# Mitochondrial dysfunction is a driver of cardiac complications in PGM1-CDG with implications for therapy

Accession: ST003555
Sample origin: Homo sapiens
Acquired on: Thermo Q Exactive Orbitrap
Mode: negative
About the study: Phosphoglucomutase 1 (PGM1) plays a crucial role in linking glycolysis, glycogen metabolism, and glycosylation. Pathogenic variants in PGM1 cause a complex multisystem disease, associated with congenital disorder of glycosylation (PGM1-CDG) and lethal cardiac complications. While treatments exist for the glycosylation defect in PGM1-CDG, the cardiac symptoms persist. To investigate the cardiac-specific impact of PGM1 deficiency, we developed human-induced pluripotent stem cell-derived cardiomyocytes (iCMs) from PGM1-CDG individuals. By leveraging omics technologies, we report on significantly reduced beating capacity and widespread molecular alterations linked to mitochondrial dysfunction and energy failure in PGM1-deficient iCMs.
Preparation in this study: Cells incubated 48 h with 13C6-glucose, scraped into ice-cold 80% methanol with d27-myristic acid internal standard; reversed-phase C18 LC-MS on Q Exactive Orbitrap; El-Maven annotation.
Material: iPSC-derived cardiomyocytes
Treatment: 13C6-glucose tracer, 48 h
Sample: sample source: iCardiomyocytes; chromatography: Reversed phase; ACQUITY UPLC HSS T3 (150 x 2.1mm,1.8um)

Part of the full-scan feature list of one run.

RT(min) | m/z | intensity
13.58 | 232.010 | 2.2e6
13.58 | 141.056 | 1.3e6
13.58 | 192.018 | 7.6e5
13.59 | 421.064 | 1.9e6
13.59 | 274.166 | 7.0e5
13.59 | 423.071 | 6.8e5
13.59 | 443.046 | 5.5e5
13.61 | 236.023 | 1.5e6
13.62 | 147.030 | 1.4e7
13.63 | 116.929 | 1.6e7
13.63 | 136.024 | 3.7e6
13.64 | 115.004 | 3.0e6
13.66 | 130.944 | 9.4e6
13.66 | 137.028 | 4.2e6
13.66 | 190.054 | 1.1e6
13.67 | 117.010 | 9.9e5
13.67 | 169.062 | 5.7e5
13.67 | 125.024 | 5.7e5
13.68 | 145.087 | 2.6e6
13.69 | 203.050 | 1.8e6
13.69 | 119.035 | 5.2e6
13.71 | 116.929 | 1.4e7
13.71 | 228.197 | 5.0e5
13.72 | 117.010 | 2.8e6
13.73 | 131.035 | 2.2e6
13.75 | 212.075 | 1.2e7
13.78 | 116.929 | 1.2e7
13.79 | 129.019 | 5.9e6
13.79 | 118.014 | 3.7e6
13.79 | 161.046 | 2.6e6
13.79 | 176.047 | 1.8e6
13.81 | 143.071 | 1.5e6
13.82 | 117.010 | 4.9e6
13.82 | 119.017 | 1.8e6
13.82 | 178.054 | 1.6e6
13.82 | 215.017 | 1.1e6
13.82 | 71.014 | 6.4e5
13.82 | 217.024 | 5.6e5
13.82 | 218.027 | 5.1e5
13.83 | 174.041 | 1.1e7
13.83 | 176.047 | 7.8e6
13.83 | 177.051 | 3.4e6
13.84 | 118.014 | 3.9e6
13.85 | 163.052 | 3.1e6
13.85 | 116.007 | 2.9e6
13.85 | 179.058 | 2.7e6
13.86 | 161.046 | 4.2e6
13.86 | 165.059 | 1.8e6
13.86 | 151.043 | 1.2e6
13.86 | 180.061 | 9.9e5
13.87 | 235.949 | 5.7e5
13.88 | 178.054 | 1.3e7
13.88 | 149.037 | 2.9e6
13.88 | 71.014 | 6.4e5
13.88 | 613.140 | 5.4e5
13.89 | 115.004 | 1.1e7
13.89 | 232.939 | 1.9e6
13.89 | 150.040 | 1.4e6
13.89 | 163.025 | 7.5e5
13.89 | 234.946 | 7.3e5
13.89 | 152.047 | 5.8e5
13.90 | 179.057 | 9.7e6
13.90 | 129.019 | 6.9e6
13.92 | 132.058 | 4.1e6
13.92 | 174.036 | 9.0e5
13.92 | 176.043 | 6.0e5
13.94 | 212.075 | 1.2e7
13.94 | 129.019 | 6.9e6
13.95 | 275.972 | 2.3e6
13.95 | 174.037 | 1.7e6
13.95 | 135.019 | 1.5e6
13.95 | 246.955 | 6.8e5
13.95 | 71.014 | 6.1e5
13.97 | 115.004 | 9.2e6
13.97 | 114.020 | 2.5e6
13.99 | 180.061 | 1.2e7
13.99 | 132.058 | 7.3e6
13.99 | 275.972 | 2.9e6
14.01 | 115.921 | 1.3e7
14.01 | 570.065 | 2.6e6
14.01 | 574.078 | 6.4e5
14.01 | 278.982 | 6.1e5
14.02 | 273.966 | 5.2e6
14.02 | 572.072 | 1.2e6
14.02 | 274.966 | 6.6e5
14.03 | 130.051 | 1.3e7
14.03 | 132.058 | 9.4e6
14.03 | 275.972 | 4.1e6
14.03 | 188.056 | 4.0e6
14.03 | 133.061 | 3.9e6
14.03 | 114.020 | 3.5e6
14.03 | 276.976 | 1.8e6
14.03 | 256.044 | 1.7e6
14.04 | 136.024 | 1.6e7
14.04 | 180.061 | 1.5e7
14.04 | 565.048 | 3.8e6
14.04 | 190.063 | 2.9e6
14.04 | 576.085 | 1.6e6
14.04 | 573.075 | 1.1e6
14.04 | 569.062 | 9.1e5
14.04 | 135.068 | 9.1e5
14.04 | 259.053 | 6.1e5
14.04 | 91.050 | 5.4e5
14.04 | 260.057 | 5.2e5
14.04 | 198.029 | 5.2e5
14.05 | 571.068 | 3.2e6
14.05 | 158.037 | 1.0e6
14.05 | 114.047 | 7.6e5
14.05 | 196.023 | 7.3e5
14.05 | 575.082 | 6.2e5
14.06 | 131.054 | 4.4e6
14.06 | 277.979 | 1.5e6
14.06 | 156.030 | 1.3e6
14.06 | 112.040 | 1.2e6
14.06 | 568.058 | 1.2e6
14.06 | 90.047 | 9.9e5
14.06 | 115.023 | 6.4e5
14.06 | 373.077 | 5.1e5
14.07 | 130.051 | 1.3e7
14.07 | 88.040 | 2.5e6
14.07 | 134.064 | 2.2e6
14.07 | 174.037 | 2.1e6
14.07 | 116.026 | 1.1e6
14.07 | 89.044 | 8.6e5
14.07 | 117.030 | 8.2e5
14.07 | 177.048 | 7.1e5
14.07 | 177.047 | 6.9e5
14.07 | 178.058 | 5.2e5
14.08 | 212.075 | 1.2e7
14.08 | 188.056 | 5.8e6
14.08 | 190.063 | 4.3e6
14.08 | 192.070 | 2.2e6
14.08 | 258.050 | 1.4e6
14.09 | 174.045 | 2.2e6
14.09 | 176.051 | 1.5e6
14.09 | 176.051 | 9.8e5
14.09 | 177.055 | 6.3e5
14.09 | 175.048 | 5.4e5
14.10 | 194.076 | 7.5e5
14.10 | 174.047 | 5.6e5
14.11 | 193.073 | 1.4e6
14.11 | 610.088 | 1.3e6
14.12 | 612.094 | 8.4e6
14.12 | 606.074 | 6.5e6
14.12 | 614.101 | 6.2e6
14.12 | 611.091 | 4.6e6
14.12 | 617.111 | 4.5e6
14.12 | 619.118 | 3.3e6
14.12 | 191.066 | 2.1e6
14.12 | 609.084 | 1.5e6
14.12 | 192.070 | 2.8e6
14.13 | 190.063 | 5.0e6
14.13 | 189.060 | 1.3e6
14.14 | 275.972 | 2.8e6
14.16 | 116.929 | 1.0e7
14.16 | 188.056 | 7.5e6
14.19 | 202.108 | 7.3e6
14.20 | 141.017 | 1.3e7
14.20 | 176.052 | 7.2e5
14.21 | 115.042 | 5.3e5
14.23 | 116.929 | 1.3e7
14.24 | 141.017 | 1.5e7
14.26 | 101.024 | 1.7e7
14.26 | 176.039 | 9.3e5
14.26 | 103.031 | 8.1e5
14.27 | 149.028 | 3.4e6
14.27 | 197.043 | 2.7e6
14.27 | 104.035 | 6.4e5
14.28 | 141.017 | 1.7e7
14.28 | 147.021 | 6.4e6
14.29 | 148.024 | 3.9e6
14.29 | 150.031 | 1.7e6
14.30 | 254.103 | 7.4e5
14.31 | 200.950 | 1.7e6
14.32 | 149.009 | 1.1e6
14.32 | 283.043 | 5.5e5
14.33 | 118.999 | 1.5e6
14.34 | 244.939 | 4.6e6
14.34 | 227.017 | 8.0e5
14.35 | 166.996 | 5.6e6
14.35 | 313.017 | 8.0e5
14.35 | 245.939 | 5.1e5
14.35 | 223.084 | 8.7e5
14.36 | 248.999 | 5.7e5
14.37 | 189.077 | 5.5e5
14.38 | 221.077 | 9.2e5
14.40 | 223.020 | 1.0e6
14.41 | 143.035 | 9.8e5
14.42 | 172.958 | 1.6e6
14.43 | 129.056 | 2.3e6
14.45 | 96.960 | 8.7e6
14.47 | 94.981 | 2.2e6
14.48 | 136.077 | 6.3e5
14.48 | 264.963 | 5.9e5
14.49 | 116.929 | 1.6e7
14.49 | 130.944 | 9.8e6
14.49 | 119.035 | 5.1e6
14.49 | 168.981 | 1.6e6
14.49 | 138.971 | 7.3e5
14.49 | 243.051 | 6.2e5
14.50 | 118.014 | 1.1e6
14.52 | 159.030 | 2.3e6
14.52 | 341.017 | 6.8e5
14.53 | 116.929 | 1.5e7
14.58 | 173.009 | 9.4e5
14.61 | 133.014 | 1.2e7
14.62 | 145.051 | 2.1e6
14.62 | 201.077 | 5.9e5
14.62 | 141.017 | 1.6e7
14.62 | 133.014 | 1.1e7
14.65 | 187.061 | 5.1e5
14.67 | 119.035 | 4.2e6
14.67 | 131.071 | 1.4e6
14.69 | 300.075 | 6.0e5
14.72 | 116.929 | 1.5e7
14.72 | 133.014 | 1.2e7
14.72 | 259.839 | 4.1e6
14.72 | 178.963 | 1.4e6
14.72 | 314.876 | 7.5e5
14.72 | 179.883 | 5.8e5
14.74 | 216.909 | 5.0e6
14.74 | 196.923 | 2.7e6
14.74 | 97.959 | 9.8e5
14.74 | 174.937 | 7.9e5
14.74 | 260.839 | 5.1e5
14.75 | 196.885 | 3.5e6
14.76 | 212.075 | 1.3e7
14.77 | 118.942 | 7.4e5
14.77 | 332.189 | 6.0e5
14.78 | 141.056 | 1.6e6
14.80 | 160.044 | 1.7e6
14.86 | 184.986 | 2.7e6
14.86 | 187.996 | 2.4e6
14.86 | 282.953 | 1.0e6
14.87 | 285.963 | 8.7e5
14.88 | 109.066 | 5.4e5
14.89 | 130.944 | 9.0e6
14.90 | 88.988 | 6.7e6
14.90 | 116.983 | 1.7e6
14.90 | 214.181 | 5.6e6
14.90 | 153.056 | 5.4e6
14.90 | 205.035 | 3.0e6
14.90 | 171.066 | 1.3e6
14.90 | 159.066 | 1.2e6
14.90 | 158.893 | 5.5e5
14.91 | 113.061 | 1.4e6
14.91 | 200.859 | 7.9e5
14.92 | 130.944 | 1.0e7
14.92 | 156.067 | 1.4e6
14.92 | 172.001 | 8.7e5
14.95 | 302.033 | 5.2e5
14.96 | 284.111 | 5.2e5
14.97 | 116.929 | 1.5e7
14.99 | 280.158 | 1.9e6
15.00 | 402.994 | 5.7e5
15.01 | 174.041 | 6.7e5
15.01 | 260.150 | 5.9e5
15.02 | 96.970 | 3.3e6
15.05 | 173.082 | 6.4e6
15.07 | 155.071 | 7.7e6
15.07 | 135.021 | 1.2e6
15.08 | 129.092 | 8.5e5
15.08 | 177.040 | 6.2e5
15.11 | 130.944 | 1.1e7
15.11 | 147.030 | 3.0e6
15.12 | 127.076 | 5.1e6
15.12 | 111.082 | 4.5e6
15.12 | 172.958 | 2.1e6
15.15 | 119.035 | 4.9e6
15.15 | 94.981 | 2.3e6
15.15 | 108.996 | 1.2e6
15.17 | 115.040 | 7.3e6
15.17 | 185.009 | 3.3e6
15.17 | 147.030 | 2.9e6
15.17 | 200.129 | 1.6e6
15.17 | 113.022 | 1.5e6
15.17 | 169.012 | 7.9e5
15.17 | 99.006 | 6.7e5
15.17 | 186.974 | 5.5e5
15.18 | 132.923 | 3.4e6
15.18 | 116.921 | 3.3e6
15.19 | 130.944 | 1.1e7
15.19 | 155.002 | 6.0e6
15.19 | 127.001 | 1.4e6
15.21 | 145.087 | 1.2e7
15.23 | 130.944 | 1.0e7
15.25 | 169.017 | 1.2e6
15.26 | 145.087 | 1.6e7
15.26 | 133.014 | 7.3e6
15.26 | 127.076 | 4.3e6
15.26 | 223.020 | 1.5e6
15.26 | 135.021 | 8.6e5
15.26 | 115.004 | 8.1e5
15.26 | 161.082 | 7.6e5
15.27 | 227.090 | 5.4e5
15.30 | 175.098 | 7.4e6
15.34 | 352.157 | 7.0e5
15.35 | 130.944 | 1.1e7
15.35 | 178.973 | 5.8e5
15.40 | 143.035 | 8.7e6
15.41 | 130.944 | 1.1e7
15.44 | 145.087 | 1.2e7
15.45 | 130.944 | 1.1e7
15.52 | 130.944 | 1.1e7
15.52 | 147.030 | 2.3e6
15.53 | 208.134 | 2.8e6
15.54 | 130.944 | 1.1e7
15.55 | 119.035 | 4.5e6
15.55 | 175.016 | 1.3e6
15.57 | 173.009 | 5.8e6
15.58 | 175.016 | 1.6e6
15.58 | 177.023 | 8.9e5
15.58 | 85.030 | 7.7e5
15.59 | 176.019 | 8.1e5
15.59 | 178.026 | 6.4e5
15.60 | 200.093 | 3.5e6
15.60 | 129.019 | 2.3e6
15.61 | 173.009 | 6.1e6
15.61 | 130.023 | 5.2e5
15.66 | 193.026 | 2.0e6
15.68 | 143.035 | 1.2e7
15.68 | 99.045 | 3.1e6
15.71 | 195.033 | 2.8e6
15.71 | 196.036 | 1.7e6
15.71 | 210.150 | 7.4e5
15.72 | 173.009 | 4.6e6
15.72 | 186.113 | 1.4e6
15.74 | 194.030 | 3.3e6
15.75 | 431.039 | 2.4e6
15.75 | 197.040 | 8.0e5
15.76 | 426.021 | 3.5e6
15.77 | 338.988 | 5.5e5
15.78 | 135.021 | 5.3e5
15.82 | 119.035 | 4.7e6
15.82 | 116.921 | 2.9e6
15.83 | 195.033 | 1.2e7
15.87 | 116.921 | 3.0e6
15.91 | 121.029 | 9.2e6
15.93 | 130.944 | 1.0e7
15.94 | 197.040 | 5.5e6
15.94 | 111.009 | 2.4e6
15.94 | 113.016 | 1.8e6
15.94 | 112.012 | 1.4e6
15.94 | 115.022 | 9.8e5
15.95 | 192.023 | 1.3e7
15.95 | 268.119 | 7.2e6
15.95 | 119.035 | 5.0e6
15.95 | 114.019 | 1.4e6
15.95 | 205.035 | 1.0e6
15.98 | 116.929 | 1.7e7
15.98 | 141.017 | 1.6e7
15.99 | 121.029 | 1.2e7
16.03 | 286.238 | 5.5e5
16.04 | 184.098 | 5.8e5
16.05 | 141.017 | 1.5e7
16.05 | 121.029 | 1.4e7
16.07 | 141.017 | 1.6e7
16.07 | 170.119 | 2.5e6
16.08 | 175.061 | 1.5e7
16.08 | 119.035 | 4.8e6
16.08 | 132.923 | 3.4e6
16.11 | 121.030 | 1.3e7
16.12 | 130.944 | 1.2e7
16.15 | 116.929 | 1.5e7
16.17 | 116.929 | 1.6e7
16.28 | 172.098 | 3.3e6
16.28 | 131.071 | 2.1e6
16.31 | 193.026 | 8.6e6
16.33 | 133.014 | 5.6e6
16.34 | 119.035 | 5.0e6
16.38 | 194.030 | 3.7e6
16.46 | 119.035 | 4.7e6
16.46 | 99.082 | 6.0e5
16.47 | 159.103 | 1.0e7
16.49 | 198.113 | 1.6e6
16.49 | 180.103 | 5.4e5
16.52 | 119.035 | 4.3e6
16.53 | 116.921 | 3.5e6
16.53 | 99.926 | 2.4e6
16.55 | 212.075 | 1.4e7
16.55 | 132.923 | 3.9e6
16.55 | 156.103 | 3.8e6
16.56 | 100.934 | 5.8e6
16.58 | 141.017 | 1.3e7
16.58 | 270.134 | 1.8e6
16.60 | 155.071 | 6.8e6
16.60 | 119.035 | 5.3e6
16.61 | 130.944 | 1.4e7
16.62 | 160.106 | 2.7e6
16.66 | 132.923 | 3.8e6
16.66 | 118.927 | 6.0e5
16.67 | 119.035 | 4.1e6
16.70 | 157.087 | 9.2e6
16.70 | 116.921 | 3.4e6
16.70 | 117.929 | 2.4e6
16.71 | 100.934 | 5.9e6
16.72 | 119.035 | 4.5e6
16.73 | 115.040 | 4.1e6
16.73 | 187.097 | 4.0e6
16.73 | 132.923 | 3.7e6
